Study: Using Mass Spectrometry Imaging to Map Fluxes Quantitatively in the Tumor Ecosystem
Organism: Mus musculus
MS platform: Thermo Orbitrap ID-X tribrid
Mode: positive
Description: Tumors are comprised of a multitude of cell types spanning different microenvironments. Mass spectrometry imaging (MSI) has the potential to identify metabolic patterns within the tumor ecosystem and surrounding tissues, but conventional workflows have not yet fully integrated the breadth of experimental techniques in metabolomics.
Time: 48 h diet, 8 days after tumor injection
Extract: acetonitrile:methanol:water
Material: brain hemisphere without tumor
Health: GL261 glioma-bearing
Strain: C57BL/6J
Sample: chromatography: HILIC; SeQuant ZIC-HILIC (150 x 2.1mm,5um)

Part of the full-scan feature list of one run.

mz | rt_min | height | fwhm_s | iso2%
310.114 | 4.79 | 4.0e3 | 8 | -
451.927 | 4.79 | 3.9e3 | 29 | -
391.961 | 4.79 | 3.8e3 | 10 | -
200.128 | 4.79 | 3.6e3 | 29 | -
474.893 | 4.79 | 3.6e3 | 29 | -
479.093 | 4.79 | 3.0e3 | 8 | -
158.081 | 4.79 | 3.0e3 | 38 | -
276.196 | 4.79 | 2.7e3 | 23 | -
258.110 | 4.79 | 2.5e3 | 19 | -
123.055 | 4.83 | 5.0e4 | 48 | -
457.112 | 4.83 | 3.1e4 | 13 | -
88.112 | 4.83 | 2.1e4 | 67 | -
224.113 | 4.83 | 1.6e4 | 12 | -
166.071 | 4.83 | 1.3e4 | 13 | -
83.060 | 4.83 | 8.6e3 | 17 | -
206.102 | 4.83 | 7.0e3 | 10 | -
226.180 | 4.83 | 6.6e3 | 21 | -
215.139 | 4.83 | 6.0e3 | 8 | -
139.050 | 4.83 | 5.9e3 | 29 | -
84.044 | 4.83 | 5.5e3 | 21 | -
74.024 | 4.83 | 5.5e3 | 10 | -
194.117 | 4.83 | 5.1e3 | 17 | -
78.009 | 4.83 | 3.2e3 | 36 | -
154.123 | 4.83 | 3.2e3 | 36 | -
113.035 | 4.83 | 2.8e3 | 17 | -
234.108 | 4.83 | 2.7e3 | 21 | -
257.074 | 4.86 | 1.2e4 | 12 | -
106.053 | 4.86 | 1.2e4 | 17 | -
366.133 | 4.86 | 1.2e4 | 12 | -
86.060 | 4.86 | 1.1e4 | 13 | -
243.109 | 4.86 | 7.4e3 | 13 | -
107.060 | 4.86 | 5.7e3 | 12 | -
103.050 | 4.86 | 4.3e3 | 8 | -
105.954 | 4.86 | 4.2e3 | 44 | -
261.181 | 4.86 | 4.1e3 | 13 | -
196.062 | 4.86 | 3.7e3 | 10 | -
169.086 | 4.86 | 3.3e3 | 36 | -
124.039 | 4.86 | 3.0e3 | 54 | -
193.133 | 4.86 | 3.0e3 | 21 | -
191.091 | 4.86 | 2.3e3 | 13 | -
